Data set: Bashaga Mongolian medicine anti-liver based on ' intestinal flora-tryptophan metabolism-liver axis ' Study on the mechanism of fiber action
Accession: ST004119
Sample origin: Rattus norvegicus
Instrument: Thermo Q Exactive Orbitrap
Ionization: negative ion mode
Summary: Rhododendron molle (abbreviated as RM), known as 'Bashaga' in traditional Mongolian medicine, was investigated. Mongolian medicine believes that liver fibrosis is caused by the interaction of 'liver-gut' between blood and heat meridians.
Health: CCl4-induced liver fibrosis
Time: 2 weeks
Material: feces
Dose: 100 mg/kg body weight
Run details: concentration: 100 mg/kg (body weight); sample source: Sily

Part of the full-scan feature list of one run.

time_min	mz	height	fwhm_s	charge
8.38	163.8458	4.4e4	96	-
8.38	143.9378	4.0e4	31	-
8.38	624.4551	4.0e4	26	-
8.38	147.9408	2.9e4	20	-
8.42	128.0089	5.0e5	20	-
8.42	207.9178	3.4e5	105	-
8.42	293.2121	2.4e5	17	-
8.42	247.1700	2.3e5	9	-
8.42	576.3324	1.7e5	9	-
8.42	125.8719	1.6e5	85	-
8.42	524.3348	1.5e5	9	-
8.42	655.4783	1.4e5	41	1
8.42	235.9256	1.0e5	57	-
8.42	180.8986	1.0e5	113	-
8.42	419.2798	9.6e4	17	-
8.42	244.8965	9.1e4	52	-
8.42	265.2171	7.8e4	26	-
8.42	242.8871	7.2e4	37	-
8.42	259.8774	5.8e4	33	-
8.42	234.8553	5.5e4	61	-
8.42	275.9056	5.4e4	57	-
8.42	159.8857	5.1e4	92	-
8.42	246.8637	4.5e4	76	-
8.42	353.8485	4.0e4	68	-
8.42	586.5038	3.2e4	13	-
8.45	375.2538	4.6e5	11	1
8.45	471.3475	4.4e5	11	1
8.45	521.3475	1.2e5	13	1
8.45	347.2589	1.1e5	9	-
8.45	221.8418	9.8e4	96	-
8.45	526.3517	9.1e4	9	-
8.45	232.8581	8.7e4	79	-
8.45	252.9160	5.2e4	35	-
8.45	161.8488	4.9e4	83	-
8.45	228.9042	4.3e4	59	-
8.45	125.8978	4.2e4	13	-
8.49	205.8389	1.8e5	70	-
8.49	596.3926	6.9e4	20	-
8.49	209.8331	5.0e4	83	-
8.49	145.9405	3.3e4	28	-
8.52	466.2933	3.5e5	9	1
8.52	698.9098	2.7e5	59	1
8.52	463.3430	2.6e5	31	1
8.52	616.1580	2.1e5	9	-
8.52	618.1542	1.7e5	11	1
8.52	521.2207	8.6e4	13	-
8.52	521.2915	6.4e4	17	-
8.52	419.3164	5.6e4	17	-
8.52	294.2154	5.2e4	15	-
8.52	177.8438	5.2e4	33	-
8.52	619.4208	4.8e4	50	-
8.52	241.7930	3.2e4	63	-
8.56	365.2305	4.5e5	9	1
8.56	255.1962	3.7e5	9	-
8.56	458.0848	3.3e5	11	-
8.56	536.1316	2.9e5	9	-
8.56	460.0817	2.6e5	11	-
8.56	538.1286	2.4e5	9	-
8.56	429.3004	2.2e5	13	1
8.56	439.2850	1.7e5	9	-
8.56	380.1658	1.5e5	11	-
8.56	501.3216	1.4e5	11	-
8.56	465.1558	1.3e5	11	-
8.56	504.2184	1.3e5	9	-
8.56	432.1368	1.3e5	22	-
8.56	329.2154	1.3e5	22	-
8.56	497.0933	1.1e5	11	-
8.56	442.1655	1.1e5	13	-
8.56	433.2179	9.3e4	9	-
8.56	553.3162	8.7e4	13	-
8.56	479.1539	8.3e4	9	-
8.56	462.0789	8.3e4	11	-
8.56	337.2382	8.1e4	30	-
8.56	343.2294	7.6e4	13	-
8.56	481.2595	7.4e4	13	-
8.56	414.1582	6.9e4	9	-
8.56	532.9248	6.8e4	41	-
8.56	543.0979	6.7e4	9	-
8.56	724.9087	6.6e4	50	-
8.56	511.2934	6.4e4	26	-
8.56	438.1713	6.4e4	9	-
8.56	609.2132	6.3e4	22	-
8.56	562.2230	6.2e4	11	-
8.56	560.0884	6.2e4	11	-
8.56	459.1561	6.0e4	22	-
8.56	445.1739	5.9e4	13	-
8.56	426.1021	5.9e4	24	-
8.56	179.8408	5.4e4	44	-
8.56	297.7331	4.8e4	41	-
8.56	231.9430	4.1e4	65	-
8.56	295.7361	3.8e4	44	-
8.56	321.2434	3.4e4	13	-
8.56	366.9398	3.3e4	17	-
8.56	142.8748	3.2e4	28	-
8.56	493.2622	3.1e4	11	-
8.56	420.1126	3.1e4	13	-
8.56	461.2735	2.9e4	24	-
8.56	622.4398	2.8e4	20	-
8.60	473.3268	3.7e5	11	1
8.60	281.1579	3.5e5	7	-
8.60	655.3457	2.3e5	24	1
8.60	601.4103	2.1e5	9	-
8.60	416.1427	1.6e5	11	-
8.60	449.1269	1.5e5	22	1
8.60	361.2959	1.3e5	9	-
8.60	482.1456	9.4e4	11	-
8.60	426.1713	8.0e4	9	-
8.60	491.3739	5.1e4	44	-
8.60	434.1337	4.2e4	13	-
8.60	541.3190	3.6e4	20	-
8.60	227.9345	3.1e4	37	-
8.63	461.3635	1.4e5	20	1
8.63	709.4004	8.0e4	13	-
8.67	470.3117	3.0e5	9	1
8.67	495.3148	2.1e5	15	1
8.67	532.1809	1.9e5	7	-
8.67	483.3112	1.7e5	9	-
8.67	285.2433	1.5e5	7	-
8.67	215.8678	1.3e5	31	-
8.67	277.1443	1.2e5	13	-
8.67	453.3214	1.1e5	9	-
8.67	443.2933	1.1e5	7	-
8.67	127.8690	9.3e4	94	-
8.67	217.8649	8.9e4	31	-
8.67	577.2754	7.5e4	24	-
8.67	496.2041	7.2e4	11	-
8.67	439.2155	5.0e4	9	-
8.67	593.3144	4.4e4	13	-
8.71	401.2693	2.0e5	7	-
8.71	455.2412	1.2e5	15	-
8.71	549.2886	4.7e4	11	-
8.71	796.5355	4.6e4	39	-
8.71	826.5584	3.5e4	61	-
8.71	290.8536	3.5e4	22	-
8.71	159.8589	3.4e4	57	-
8.74	604.1942	4.6e5	9	-
8.74	606.1910	4.4e5	9	1
8.74	475.3272	3.9e5	9	-
8.74	607.3305	3.1e5	13	1
8.74	549.3320	2.3e5	11	-
8.74	554.3456	1.6e5	9	-
8.74	216.8802	1.4e5	54	-
8.74	625.4680	1.1e5	33	1
8.74	578.2462	1.0e5	9	-
8.74	182.9184	8.7e4	85	-
8.74	622.2544	7.0e4	9	-
8.74	435.3476	2.9e4	13	-
8.74	215.0010	2.8e4	52	-
8.78	564.3324	3.2e5	11	1
8.78	595.2362	2.5e5	9	1
8.78	271.2277	1.2e5	11	-
8.78	441.3005	1.1e5	9	-
8.78	457.2966	1.0e5	31	-
8.78	129.9351	9.6e4	46	-
8.78	226.9084	9.5e4	94	-
8.78	592.3615	7.6e4	9	-
8.78	610.3377	6.6e4	9	-
8.78	605.2632	5.8e4	15	-
8.78	211.9138	3.2e4	24	-
8.78	446.3352	3.0e4	13	-
8.82	505.3534	1.2e5	100	-
8.82	389.2695	1.0e5	24	-
8.82	430.2998	6.3e4	11	-
8.82	565.3747	5.5e4	11	-
8.82	552.3672	5.2e4	9	-
8.82	420.8414	2.9e4	20	-
8.85	385.2747	4.4e5	9	1
8.85	578.3267	1.4e5	9	-
8.85	513.2888	7.9e4	22	-
8.85	225.8967	7.4e4	72	-
8.85	620.1904	5.0e4	9	-
8.89	100.9322	3.6e5	52	-
8.89	305.1757	5.5e4	24	-
8.89	533.2572	4.2e4	9	-
8.89	541.3176	3.6e4	11	-
8.92	450.2682	4.6e5	9	-
8.92	525.3198	4.3e5	9	1
8.92	477.1944	3.5e5	9	-
8.92	470.3119	2.3e5	9	-
8.92	502.1346	2.3e5	9	-
8.92	445.2568	1.8e5	9	-
8.92	532.1810	1.3e5	9	-
8.92	524.3076	9.8e4	11	-
8.92	517.3601	9.4e4	9	-
8.92	582.1961	6.2e4	13	-
8.92	535.3088	5.3e4	24	-
8.92	343.8932	4.1e4	37	-
8.92	171.9459	4.1e4	26	-
8.92	627.4808	3.1e4	13	-
8.92	529.3513	3.1e4	52	-
8.96	173.9251	1.4e5	52	-
8.96	343.2308	8.6e4	13	-
8.96	467.2408	4.1e4	9	-
8.96	622.4084	4.1e4	17	-
8.96	119.9062	4.0e4	42	-
8.96	112.9979	2.9e4	35	-
9.00	431.3163	4.3e5	9	1
9.00	433.2956	3.5e5	9	-
9.00	554.3175	3.3e5	11	1
9.00	491.3217	9.5e4	13	-
9.00	148.9176	5.6e4	102	-
9.00	387.2540	4.3e4	9	-
9.00	605.3135	4.0e4	22	-
9.00	507.2775	3.9e4	22	-
9.00	243.8941	3.6e4	11	-
9.00	377.2153	3.4e4	15	-
9.00	624.4549	3.4e4	39	-
9.03	299.0953	5.1e5	7	-
9.03	739.4110	3.4e5	9	-
9.03	512.3071	1.3e5	28	-
9.03	365.2364	1.3e5	13	-
9.03	464.3821	1.1e5	17	-
9.03	480.3092	1.0e5	9	-
9.03	567.2022	8.8e4	24	-
9.03	343.2486	8.4e4	7	-
9.03	394.8903	7.2e4	24	-
9.03	407.2802	5.2e4	11	-
9.03	194.9234	4.5e4	22	-
9.03	229.9155	4.5e4	79	-
9.03	536.2686	4.4e4	17	-
9.03	509.3265	4.3e4	44	-
9.03	579.2896	2.8e4	11	-
9.07	257.2119	5.0e5	9	1
9.07	404.2802	1.1e5	9	-
9.07	825.4241	6.7e4	11	1
9.07	217.8534	3.4e4	26	-
9.07	185.9253	3.4e4	20	-
9.07	363.9096	3.2e4	17	-
9.07	328.9038	3.0e4	28	-
9.11	580.3331	3.0e5	11	1
9.11	455.2412	1.7e5	15	1
9.11	553.3157	1.2e5	13	-
9.11	469.3319	1.0e5	11	-
9.11	424.1550	6.4e4	6	-
9.11	395.1526	6.1e4	11	-
9.11	411.8805	5.5e4	87	-
9.11	429.3006	4.2e4	11	-
9.11	341.1957	3.0e4	15	-
9.11	146.0236	2.9e4	41	-
9.14	271.2277	5.1e5	9	-
9.14	463.3792	3.5e5	20	-
9.14	460.1003	2.8e5	6	-
9.14	462.0974	2.6e5	9	-
9.14	436.0593	2.4e5	6	-
9.14	353.2154	1.6e5	13	-
9.14	430.2992	1.6e5	9	-
9.14	447.1894	1.3e5	9	-
9.14	434.1525	1.2e5	6	-
9.14	621.4361	5.6e4	111	1
9.14	526.3741	5.2e4	22	-
9.14	577.2797	4.4e4	13	-
9.14	541.3558	4.2e4	13	-
9.14	442.1895	4.1e4	9	-
9.18	511.3038	4.5e5	35	-
9.18	298.2386	1.5e5	11	-
9.18	331.2311	1.4e5	24	1
9.18	535.2643	1.2e5	28	-
9.18	347.2588	1.0e5	15	-
9.18	118.8983	8.8e4	19	-
9.18	524.3074	8.8e4	6	-
9.18	177.8438	8.7e4	9	-
9.18	591.2081	5.6e4	9	-
9.18	323.2591	5.0e4	17	-
9.18	379.2156	4.7e4	28	-
9.18	492.1087	4.7e4	57	-
9.18	509.3836	4.3e4	17	-
9.22	100.9322	5.2e5	22	-
9.22	459.3479	4.8e5	11	1
9.22	536.1316	4.7e5	9	1
9.22	494.1894	3.4e5	9	-
9.22	504.2183	2.8e5	9	1
9.22	545.3319	1.6e5	7	-
9.22	540.1247	1.3e5	9	-
9.22	503.3426	1.2e5	7	-
9.22	557.2004	1.1e5	9	-
9.22	601.4100	1.1e5	13	-
9.22	562.2230	1.0e5	9	-
9.22	520.2120	6.8e4	9	-
9.22	495.3685	5.4e4	9	-
9.22	367.2311	4.2e4	52	-
9.22	435.3111	3.7e4	13	-
9.22	537.3788	3.3e4	17	-
9.22	469.2571	2.8e4	13	-
9.25	457.3320	4.4e5	9	1
9.25	504.2963	2.4e5	9	-
9.25	295.2275	2.1e5	11	1
9.25	459.3116	2.0e5	9	1
9.25	525.3242	1.5e5	63	-
9.25	543.3687	1.5e5	9	-
9.25	435.3483	1.0e5	11	-
9.25	375.2207	8.6e4	26	-
9.25	387.2903	8.5e4	17	-
9.25	533.3841	7.3e4	78	-
9.25	356.0469	6.1e4	120	-
9.25	177.0911	3.1e4	15	-
9.29	354.1879	2.6e5	15	1
9.29	352.1343	2.2e5	7	-
9.29	118.9256	1.6e5	78	-
9.29	517.0563	1.6e5	13	-
9.29	494.1058	5.4e4	24	-
9.29	355.2294	3.6e4	19	-
9.32	476.2776	3.0e5	17	1
9.32	453.3005	2.5e5	6	-
9.32	461.3270	2.5e5	11	1
9.32	473.3266	1.4e5	11	1
9.32	568.3610	1.1e5	9	-
9.32	535.1583	8.7e4	19	-
9.32	519.0537	7.5e4	13	-
9.32	449.3268	5.9e4	50	-
9.32	137.0092	4.9e4	26	-
9.32	547.1144	4.7e4	13	-
9.32	603.4254	3.1e4	39	-
9.36	434.1524	3.8e5	9	1
9.36	415.1789	3.8e5	9	-
9.36	398.1761	3.7e5	9	-
9.36	447.1894	3.5e5	9	1
9.36	467.1721	3.5e5	11	-
9.36	428.1864	2.9e5	11	1
9.36	397.1890	2.9e5	11	-
9.36	464.0939	2.7e5	9	-
9.36	499.1090	2.7e5	9	1
9.36	443.3159	2.3e5	9	1
9.36	335.2356	2.2e5	9	-
9.36	440.1863	2.1e5	9	-
9.36	150.8884	2.0e5	37	-
9.36	444.1809	2.0e5	15	-
9.36	481.1697	1.8e5	11	-
9.36	545.1136	1.6e5	9	-
9.36	416.1731	1.6e5	15	-
9.36	389.1546	1.6e5	9	-
9.36	155.8644	1.5e5	30	-
9.36	451.1426	1.5e5	9	-
9.36	521.2924	1.4e5	19	-
9.36	515.0592	1.3e5	17	-
9.36	403.1785	1.3e5	6	-
9.36	428.1167	1.3e5	9	-
9.36	442.1655	1.1e5	13	-
9.36	483.1653	1.0e5	9	-
9.36	623.4520	9.7e4	83	-
9.36	405.1766	9.7e4	15	-
9.36	537.2881	9.4e4	11	-
9.36	453.1393	8.9e4	9	-
9.36	179.8408	8.5e4	17	-
9.36	383.2199	8.4e4	9	-
9.36	499.2681	8.3e4	17	-
9.36	553.3151	7.6e4	11	-
9.36	508.3722	7.4e4	41	-
9.36	391.2704	5.9e4	11	-
9.36	162.9126	3.2e4	19	-
9.39	116.9196	5.4e5	41	-
9.39	451.3273	5.1e5	9	1
9.39	539.3351	4.0e5	13	-
9.39	412.3425	3.9e5	7	-
9.39	556.3247	2.3e5	9	-
9.39	461.3632	2.2e5	11	-
9.39	745.4335	2.2e5	15	-
9.39	491.3373	1.8e5	11	1
9.39	433.2954	1.7e5	15	-
9.39	153.8674	1.7e5	122	-
9.39	531.3759	1.3e5	9	-
9.39	365.1998	1.0e5	26	-
9.39	567.0959	9.3e4	9	-
9.39	682.4411	6.8e4	9	-
9.39	736.5193	4.5e4	7	-
9.39	673.5394	4.3e4	28	-
9.39	515.1756	4.1e4	13	-
9.43	571.2717	2.3e5	9	-
9.43	447.3115	1.5e5	9	-
9.43	503.2093	8.9e4	13	-
9.43	152.8854	6.6e4	60	-
9.43	265.1478	6.4e4	22	-
9.43	136.8974	5.8e4	17	-
9.43	425.2669	5.1e4	9	-
9.43	471.2728	4.4e4	9	-
9.47	543.2778	5.1e5	6	-
9.47	608.1878	1.9e5	11	1
9.47	667.4207	1.8e5	11	1
9.47	132.9222	1.8e5	46	-
9.47	527.3041	1.7e5	15	1
9.47	496.3277	1.6e5	11	-
9.47	595.2365	1.5e5	9	-
9.47	118.8983	1.2e5	54	-
9.47	218.8756	8.9e4	11	-
9.47	258.9156	8.9e4	52	-
9.47	522.3903	7.9e4	6	-
9.47	580.2430	7.6e4	9	-
9.47	148.9690	6.9e4	22	-
9.47	120.8954	6.8e4	19	-
9.47	411.3475	5.6e4	30	-
9.47	633.2107	4.7e4	9	-
9.47	147.9618	4.5e4	13	-
9.47	240.9016	4.3e4	15	-
9.47	738.5062	3.5e4	13	-
9.47	522.2962	3.4e4	15	-
9.47	234.1576	3.4e4	43	-
9.50	578.2461	2.6e5	9	-
9.50	413.2677	1.7e5	9	1
9.50	459.2728	1.5e5	9	-
9.50	583.4567	1.4e5	9	-
9.50	216.8799	1.3e5	19	-
